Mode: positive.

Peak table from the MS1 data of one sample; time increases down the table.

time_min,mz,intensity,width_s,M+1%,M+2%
7.00,780.550,1.8e4,2,37,-
7.00,867.542,1.3e4,2,44,-
7.00,628.380,1.2e4,3,32,9
7.00,285.241,1.1e4,3,17,-
7.00,448.288,9.7e3,2,-,-
7.00,806.562,8.9e3,2,40,-
7.00,832.583,8.8e3,2,49,-
7.00,516.350,7.1e3,3,22,-
7.00,583.266,7.1e3,3,24,-
7.00,441.188,6.6e3,3,-,-
7.00,302.616,6.5e3,3,-,-
7.00,756.553,6.1e3,3,-,-
7.00,798.537,5.7e3,3,-,-
7.00,403.231,5.0e3,2,-,-
7.00,620.194,4.5e3,3,36,46
7.00,566.275,1.8e4,2,-,-
7.00,518.255,1.6e4,3,18,-
7.00,512.282,9.2e3,3,72,-
7.00,529.252,8.5e3,2,-,-
7.00,270.144,7.9e3,4,-,-
7.00,411.763,6.7e3,3,38,-
7.00,588.262,6.6e3,3,-,-
7.00,529.761,5.8e3,2,-,-
7.00,495.236,4.5e3,3,-,-
7.01,280.094,5.5e3,2,-,-
7.02,538.244,3.7e4,3,22,36
7.02,550.387,3.5e4,3,21,-
7.02,273.166,2.6e4,4,-,-
7.02,760.930,1.8e4,2,80,-
7.02,261.650,1.8e4,4,26,-
7.02,520.773,1.1e4,3,-,-
7.02,761.924,6.5e3,3,-,-
7.02,367.178,5.6e3,3,39,-
7.02,270.625,5.1e3,2,-,-
7.02,482.946,3.0e4,2,-,-
7.02,273.163,2.5e4,4,-,-
7.02,421.271,2.2e4,4,20,-
7.02,485.152,2.2e4,2,-,-
7.02,500.245,1.4e4,5,-,-
7.02,484.107,1.4e4,3,-,-
